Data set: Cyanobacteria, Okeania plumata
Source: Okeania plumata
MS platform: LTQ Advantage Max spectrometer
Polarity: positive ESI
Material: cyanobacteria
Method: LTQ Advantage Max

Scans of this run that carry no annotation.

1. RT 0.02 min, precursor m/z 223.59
134.9859:18 160.9604:17 162.9975:40 165.1427:24 168.0518:27 177.0492:33 181.0217:27 186.9920:28 196.1538:17 205.0117:100

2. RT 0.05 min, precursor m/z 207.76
148.1913:19 151.8679:8 161.0362:25 162.0750:10 166.1715:15 178.8222:8 179.8973:16 184.9857:12 189.1801:100 190.1480:37

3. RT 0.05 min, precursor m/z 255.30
80.8753:4 95.0259:16 106.9820:3 108.9926:15 120.9922:3 123.0123:6 135.0881:10 149.0302:63 205.1521:100

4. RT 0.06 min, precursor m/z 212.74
81.0004:39 114.9232:29 134.1068:38 153.0765:45 154.9883:24 170.1814:94 183.1932:25 184.9585:36 194.1061:36 195.2137:100

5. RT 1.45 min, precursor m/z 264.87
218.2571:3 219.1116:4 241.2896:40 241.9295:100 246.0374:9 246.8877:23 250.0595:4 253.7318:6 258.2271:4 259.3192:8

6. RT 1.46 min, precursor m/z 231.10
168.9997:14 172.1419:10 174.8887:34 187.0508:11 199.0550:22 203.0081:100 207.8898:25 213.0730:35 220.0038:18 225.1199:15

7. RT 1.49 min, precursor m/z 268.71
210.8876:15 227.1673:9 244.8075:30 245.8817:100 248.8850:12 249.9560:8 251.0910:35 254.2826:12 258.7824:12 261.8886:17

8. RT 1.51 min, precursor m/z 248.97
188.9584:30 225.8138:100 231.0467:3 243.2823:24

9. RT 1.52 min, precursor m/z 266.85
150.0521:79 208.7813:100 235.0929:36 242.7753:65 246.2895:43 247.0773:23 248.3065:45 249.1776:53 252.9580:39 257.2805:22

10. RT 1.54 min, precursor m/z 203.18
86.0301:14 132.0889:14 146.8105:11 157.0209:26 160.8234:6 174.9948:100 185.0688:10 190.8349:6 191.9119:20 198.8869:6

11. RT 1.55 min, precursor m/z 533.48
428.1614:43 496.9964:41 497.9821:45 514.5549:89 515.2578:69 518.9562:36 523.9778:81 529.7670:43 530.5304:100 531.6691:33

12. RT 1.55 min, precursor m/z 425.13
318.9983:11 329.0943:11 336.7880:14 346.8937:82 363.7271:12 364.6647:25 379.1006:48 393.0372:100 395.0744:13 396.4142:100

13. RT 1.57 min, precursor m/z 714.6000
665.5414:26 668.0450:32 678.3846:47 690.0092:31 691.1859:41 696.0387:100 696.9777:26 698.1605:32 705.5499:62 709.0413:30

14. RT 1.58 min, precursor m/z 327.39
223.1104:4 239.2157:9 256.1544:17 268.1595:100 269.2153:8 303.7438:13 309.1919:4 312.1345:11 318.0435:5 321.1489:4

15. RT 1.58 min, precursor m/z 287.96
112.0681:28 182.0646:27 199.1236:19 209.1867:51 256.2237:100 264.8286:91 270.0850:97 271.2172:71 273.2679:20 282.1984:46

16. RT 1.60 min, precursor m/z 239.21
83.9598:100 143.0083:3 202.7985:4 215.8488:5 221.0686:23 222.2592:4 233.7683:10

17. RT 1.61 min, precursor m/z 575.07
529.0986:73 546.1051:41 546.9052:39 551.7678:40 556.4127:100 557.1899:69 560.1685:37 565.1329:99 566.1021:52 567.2262:41

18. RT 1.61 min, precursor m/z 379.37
217.0479:18 347.1360:100 348.1489:6 361.1921:18

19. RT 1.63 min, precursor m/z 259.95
111.9895:24 146.9922:40 200.2251:21 238.7932:21 241.2386:64 242.1381:100 244.0253:95 244.8269:19 250.9118:29 257.7130:28

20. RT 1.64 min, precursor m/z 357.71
254.0626:100 255.2997:11 260.7870:34 286.2273:16 296.0654:18 298.2734:12 339.0588:13 348.0100:16 349.0093:18 351.8178:13

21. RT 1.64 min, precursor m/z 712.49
613.7386:32 665.6990:87 666.7462:32 667.4150:30 668.7311:32 675.1010:64 681.6675:31 684.2808:38 688.7821:35 693.9863:100

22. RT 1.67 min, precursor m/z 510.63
414.3164:45 420.2318:36 481.9520:67 483.2516:50 487.0325:67 492.2753:100 493.2987:36 496.5617:71 501.2019:84 508.8175:42

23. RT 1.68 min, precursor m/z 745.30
453.0966:38 666.2444:84 698.1045:76 698.9112:43 715.1283:39 721.2321:77 721.8688:100 730.5312:37 735.9934:53 738.8914:97

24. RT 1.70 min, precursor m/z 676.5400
601.7847:98 617.7687:80 629.8627:68 630.9565:77 634.7300:81 647.8147:72 651.2596:79 659.8722:79 660.9790:100 669.2560:71

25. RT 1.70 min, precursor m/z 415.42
286.9489:9 342.4096:9 346.9341:42 363.9458:9 364.7907:74 378.9668:28 383.1409:100 384.9657:8 391.4473:16 395.0800:10

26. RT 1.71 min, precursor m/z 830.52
506.1324:24 513.2323:21 618.3331:26 783.7092:49 787.6769:100 800.5742:22 801.6891:25 812.2012:19 814.1791:33 827.4597:25

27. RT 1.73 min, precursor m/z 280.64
120.0546:19 137.1037:15 190.2102:15 199.1209:24 248.2459:15 252.2205:23 252.9968:27 262.1469:100 264.1307:67 271.0070:60

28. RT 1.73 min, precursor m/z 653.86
486.8763:45 575.8754:72 591.1777:100 604.1649:39 608.8452:66 623.8407:50 624.5667:40 636.0275:46 638.1266:59 639.5560:55

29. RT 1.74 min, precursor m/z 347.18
244.0756:14 256.9963:6 269.1753:6 270.1129:8 279.1679:8 288.1724:100 289.1664:7 314.0686:32 317.1950:23 332.1566:13

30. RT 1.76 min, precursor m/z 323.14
160.9919:6 186.9832:5 277.0306:29 294.1119:28 294.7477:100 299.7585:49 315.7923:3 317.1995:6

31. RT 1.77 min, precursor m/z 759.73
269.0439:43 707.6287:55 712.9781:100 713.9230:34 735.2528:46 736.0728:47 743.3154:48 745.2502:39 750.2579:37 754.0209:41

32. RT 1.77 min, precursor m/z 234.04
145.8326:50 173.9629:27 187.9505:72 192.0111:37 198.9070:17 202.0919:100 207.1362:34 208.8772:45 215.9985:68 231.7703:21

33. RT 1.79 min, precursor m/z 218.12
126.8453:4 144.0248:4 159.0170:31 169.0471:5 186.0508:100 194.8775:8 200.1014:11 201.0203:27 212.8345:5

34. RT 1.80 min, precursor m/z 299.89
137.1293:100 184.9986:11 195.2248:14 201.0234:14 255.8981:14 268.1558:23 273.1951:26 279.1271:15 281.0806:93 282.1694:44

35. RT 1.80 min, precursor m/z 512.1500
349.3563:100 453.0525:27 475.8594:25 482.1935:27 484.7365:29 493.4510:31 495.4448:41 496.1925:29 497.7840:67 507.8844:36

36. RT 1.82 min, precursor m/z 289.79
175.0988:18 201.1777:26 208.2238:27 230.1443:76 244.2187:27 257.0881:35 258.1677:33 261.2587:17 271.0676:47 272.0689:100

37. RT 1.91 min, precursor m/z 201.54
85.9849:80 124.1214:36 142.0030:49 145.0192:83 156.0108:33 159.0393:35 172.9582:60 173.9408:31 184.1506:100 186.1064:64

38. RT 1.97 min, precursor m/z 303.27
96.9573:14 101.9910:35 129.9669:66 147.9344:100 198.2439:25 216.0028:36 244.1188:18 257.2093:21 285.0339:27 288.9128:10

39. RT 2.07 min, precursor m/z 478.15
149.0496:14 315.2719:23 391.0121:100 403.0458:12 441.9726:20 448.1983:12 456.7534:13 460.2774:32 462.8842:12 468.7813:20

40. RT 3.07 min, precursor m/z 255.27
94.9504:12 109.0932:18 121.0775:4 123.0701:4 135.0748:11 149.1332:62 163.1453:3 205.0826:100 237.0696:5

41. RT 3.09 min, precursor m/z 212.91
124.0487:100 125.0347:40 146.0040:24 157.0163:23 171.0815:23 184.8856:26 186.8496:22 189.7734:22 195.1956:99 207.0714:30

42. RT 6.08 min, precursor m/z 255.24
81.0681:4 95.0177:13 108.9704:14 121.1241:6 135.0629:11 149.0147:58 205.1470:100

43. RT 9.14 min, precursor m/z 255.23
80.9669:3 95.0616:14 109.0256:13 120.9405:6 122.9672:3 135.1360:9 149.0819:52 205.1052:100 237.1999:3

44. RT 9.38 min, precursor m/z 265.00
133.1681:15 176.9056:11 192.9980:68 193.9186:11 195.0566:14 207.0243:27 223.0868:15 233.1734:17 247.1102:100 248.0478:16

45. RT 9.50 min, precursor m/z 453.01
249.0764:100 316.8792:11 354.1240:4 380.8351:4 395.1563:5 398.1099:22 398.9625:4 430.4134:6 434.3894:4 435.4365:14

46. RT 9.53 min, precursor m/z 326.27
231.2644:7 231.8912:10 241.2771:21 269.0768:100 290.1089:3

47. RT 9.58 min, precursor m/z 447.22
278.3305:5 332.1030:10 332.7423:49 345.1742:8 346.6825:6 350.2956:100 375.1359:6 390.8004:5 391.7138:11 392.4106:15

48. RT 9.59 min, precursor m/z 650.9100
426.1781:54 457.5430:38 485.1289:100 515.0233:70 535.8105:72 591.6553:39 606.4083:34 620.3322:37 633.3605:71 634.2030:53

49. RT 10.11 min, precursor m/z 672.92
469.0108:100 541.3395:10 571.0533:12 617.5354:26 618.4064:20 620.0430:12 627.0298:19 641.6265:26 655.2803:23 656.4885:15

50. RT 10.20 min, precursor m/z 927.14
403.0508:6 475.0297:67 494.9058:8 497.0835:5 608.9662:7 700.4515:4 701.1511:100 723.0620:12 855.1099:13

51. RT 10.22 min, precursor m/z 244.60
105.0287:100 145.1835:12 162.8605:18 163.9622:24 169.2190:30 174.0958:21 185.1070:18 189.0863:21 212.2695:13 239.1215:19

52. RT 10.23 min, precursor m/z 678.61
377.9498:10 473.0182:14 474.1295:21 475.0132:100 597.2681:10 605.1621:14 606.9731:60 653.1059:10 661.0569:10 666.4992:9

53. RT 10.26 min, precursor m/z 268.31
170.1560:9 194.1333:11 209.2054:8 221.1284:8 222.0749:22 240.1954:68 241.1999:11 248.2189:9 250.1927:100 251.1980:18

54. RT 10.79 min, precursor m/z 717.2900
352.1442:7 537.1288:41 554.3656:5 589.1970:17 655.1378:8 671.5610:6 672.2180:59 689.2635:29 699.3907:74 700.2526:100

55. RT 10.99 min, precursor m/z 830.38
465.1621:9 650.2398:49 668.4609:9 695.3660:7 702.2375:18 785.3192:47 795.2600:7 802.3833:19 812.3151:62 813.2760:100

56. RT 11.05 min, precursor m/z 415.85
136.1122:30 316.2922:8 334.8430:6 360.2349:8 393.1092:100 393.7978:14 396.9349:5 398.2420:9 407.0158:76 407.7544:14

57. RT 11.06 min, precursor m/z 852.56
688.5973:3 741.4948:6 807.4556:10 808.5437:6 823.9393:4 824.5408:40 825.5214:19 834.6472:22 835.5408:100 836.6012:40

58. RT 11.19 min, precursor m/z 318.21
171.0804:5 210.9154:13 262.1638:15 265.2010:10 274.1888:6 290.2645:49 300.2411:100 301.2188:9 301.9518:8 308.8631:21

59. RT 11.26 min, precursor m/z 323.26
181.0424:5 193.1414:9 233.0570:19 251.0881:18 253.2012:4 257.7348:5 263.2977:4 277.1207:6 282.8907:4 305.2407:100

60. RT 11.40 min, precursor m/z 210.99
140.9743:40 151.1712:24 151.8610:21 155.0550:32 165.0649:76 169.0937:51 175.2027:27 182.9781:28 190.2325:22 193.0505:100

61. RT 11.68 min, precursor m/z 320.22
133.9228:35 155.1721:16 172.9164:100 213.0244:34 247.7527:37 276.8070:19 283.8946:17 285.1656:22 302.0090:47 310.9415:26

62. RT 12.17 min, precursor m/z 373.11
241.2763:23 257.1824:35 258.8764:20 275.1857:100 293.1181:65 313.2561:20 329.3724:27 337.3010:29 355.2450:63 363.3338:15

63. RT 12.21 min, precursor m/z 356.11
182.0352:16 195.1958:48 200.1306:51 223.0802:24 267.1932:21 283.2827:22 288.6975:22 320.1637:41 333.9662:16 338.2395:100

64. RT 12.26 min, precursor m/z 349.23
193.1534:7 207.0386:4 233.1389:38 250.9733:20 273.1140:10 279.0835:48 305.0863:12 313.1168:11 331.3661:100 340.1028:4

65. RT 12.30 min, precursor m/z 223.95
97.0378:15 116.9395:24 154.0640:21 160.1198:17 168.0114:53 178.1397:10 195.7723:77 200.8147:100 206.0088:85 207.2506:15

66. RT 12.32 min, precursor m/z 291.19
123.1501:6 145.0786:5 148.9156:6 163.1526:11 175.1664:6 221.1145:5 227.2090:5 245.1130:5 255.2534:20 273.2203:100

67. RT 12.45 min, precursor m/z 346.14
210.9862:17 273.2698:15 274.1430:6 279.2282:11 288.0660:30 291.0955:13 325.1458:15 328.0976:33 329.0013:20 337.0613:100

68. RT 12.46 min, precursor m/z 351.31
209.1505:6 235.2018:22 253.2172:15 275.1287:5 281.2037:39 333.2148:100 334.2467:3

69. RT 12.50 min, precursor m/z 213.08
121.1011:25 157.1364:32 158.9134:8 168.9832:7 171.0546:37 180.9161:8 185.0613:38 195.0610:100 195.9010:6 207.0661:12

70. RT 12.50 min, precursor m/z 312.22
250.1541:23 251.0958:31 252.2638:100 294.1032:13 303.6748:3

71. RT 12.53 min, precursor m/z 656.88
328.1836:100 491.0970:34 494.1407:22 510.2986:60 525.0754:45 575.9757:19 619.5249:35 623.8984:19 637.9604:22 639.1375:82

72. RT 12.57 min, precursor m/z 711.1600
267.1033:45 284.3348:13 381.0009:3 382.2590:31 383.2266:100 576.2404:5 594.0881:11 674.0598:5 692.1343:18 693.1433:6

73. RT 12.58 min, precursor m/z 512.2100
194.9122:27 279.0323:33 339.2685:66 348.2523:69 368.2003:55 395.1524:28 418.3965:30 475.9977:52 492.8618:46 494.1617:100

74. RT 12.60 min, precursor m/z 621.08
309.0628:88 523.6183:97 532.1312:68 558.8136:73 562.0463:69 581.7074:61 585.4684:69 588.5214:57 589.2721:100 602.3231:59

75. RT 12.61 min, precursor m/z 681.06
350.3823:10 351.2072:42 352.2075:100 353.3358:49 368.7741:8 369.6838:11 564.1873:9 645.2676:11 662.2223:27 663.3566:15

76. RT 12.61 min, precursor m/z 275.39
118.9687:21 133.0051:37 145.0696:30 147.0959:47 159.0989:48 161.1088:31 173.1694:36 229.1105:20 239.1647:38 257.1579:100

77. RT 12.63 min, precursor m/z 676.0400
264.2185:29 510.1147:32 528.4847:59 530.0696:28 579.6904:61 639.0232:26 643.3046:27 657.1105:72 658.1235:100 667.6093:41

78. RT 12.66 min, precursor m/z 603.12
275.2773:18 291.2838:11 293.0638:16 437.4763:10 461.3645:14 487.5876:12 549.2860:15 567.4929:52 584.5165:21 585.4326:100

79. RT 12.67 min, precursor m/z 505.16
275.3303:14 293.0747:7 407.2776:8 433.1670:10 437.2074:7 451.4308:23 468.7003:12 469.4429:81 486.7957:26 487.4232:100

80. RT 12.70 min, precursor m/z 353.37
176.9666:11 178.2253:19 180.0739:31 181.1322:42 236.1193:14 237.1295:27 276.2663:33 282.1128:11 283.2184:30 335.2090:100

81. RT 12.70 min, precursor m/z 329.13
180.2171:9 187.1690:8 212.0899:9 251.0493:8 253.0173:14 275.2709:15 282.9691:8 285.2435:9 293.2010:27 311.2422:100

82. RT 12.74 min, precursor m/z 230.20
172.1192:6 184.1691:14 202.0437:40 212.1212:100

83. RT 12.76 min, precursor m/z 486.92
275.1934:35 298.7198:30 308.0122:17 329.7029:16 387.7932:16 425.3165:18 450.4237:20 464.1849:33 468.4267:63 469.3725:100

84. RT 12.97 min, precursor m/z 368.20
211.9609:4 252.1692:8 254.0761:3 267.7098:10 269.0291:36 310.9757:100 318.1468:24 350.3154:6

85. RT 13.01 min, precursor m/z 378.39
137.9077:13 342.2806:18 360.2420:100 361.0483:3

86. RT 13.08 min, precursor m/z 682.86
335.0781:51 353.3367:64 368.1693:52 369.3491:48 370.1914:68 565.3846:43 624.7931:30 664.5616:53 665.8146:100 673.3899:27

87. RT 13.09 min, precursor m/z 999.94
584.7159:86 648.4381:62 856.4581:60 866.5271:74 883.4178:71 886.8599:76 936.1785:61 975.0417:69 981.1010:75 982.6912:100

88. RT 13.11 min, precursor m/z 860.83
529.3290:16 599.1757:14 628.4456:32 629.2203:45 703.6241:13 729.4566:100 730.6139:59 760.9635:17 842.2366:22 843.1501:18

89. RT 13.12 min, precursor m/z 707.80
375.2281:77 376.3311:100 377.3399:73 498.8850:10 610.3135:8 642.0092:13 657.6332:10 689.4446:92 690.4977:14 693.1273:12

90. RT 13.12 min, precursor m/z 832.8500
290.1745:59 455.5408:55 502.6032:100 503.2247:55 561.0502:67 594.8959:86 693.4656:67 735.3547:84 736.8907:81 814.2274:80

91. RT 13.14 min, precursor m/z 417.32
292.0743:16 300.9904:100 301.7877:10 347.1702:5 348.1476:38 349.2213:7 358.0817:18 399.2942:6 408.0448:30

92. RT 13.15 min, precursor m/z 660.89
407.3404:100 526.3521:56 541.5558:60 542.7834:26 545.1478:26 615.2106:37 616.3180:36 621.6594:31 642.3121:72 643.3322:53

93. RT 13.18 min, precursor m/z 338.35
114.0226:7 115.9225:61 154.0801:5 167.1132:19 170.0315:10 198.0718:17 223.2234:13 240.0831:8 292.0726:70 320.1497:100

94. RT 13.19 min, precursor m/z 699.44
286.2697:3 369.2151:100 384.3120:6 385.3216:11 386.4062:15 581.2557:3 681.2567:8

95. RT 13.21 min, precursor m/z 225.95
121.1142:33 153.8433:19 164.9873:30 167.0802:22 169.9832:22 179.9204:77 185.2143:15 190.1831:100 197.0785:100 209.1030:20

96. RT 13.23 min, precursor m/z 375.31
217.0611:6 257.1086:100 259.2884:12 275.2544:37 299.2469:12 305.2443:6 317.2174:7 339.3319:14 356.7607:8 357.3965:64

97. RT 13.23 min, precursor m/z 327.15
116.1064:16 169.1804:5 186.8504:5 233.2166:10 248.2950:5 273.1458:23 288.8409:6 291.1227:96 295.3259:8 309.2105:100

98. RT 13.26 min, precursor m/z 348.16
172.8842:21 189.1709:6 212.9662:4 217.1027:4 289.3335:6 295.1903:8 330.1388:100 331.4021:12 333.2300:5 339.2427:17

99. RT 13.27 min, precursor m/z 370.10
229.0276:26 268.3060:66 269.1398:54 269.8002:45 286.1062:21 286.7209:50 333.3676:31 349.7031:30 352.4376:100 368.2340:23

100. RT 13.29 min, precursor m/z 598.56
427.2720:41 428.2961:7 434.3711:10 439.3715:17 452.3872:86 453.4448:20 501.3734:100 502.3912:22 580.4692:33 581.4813:9
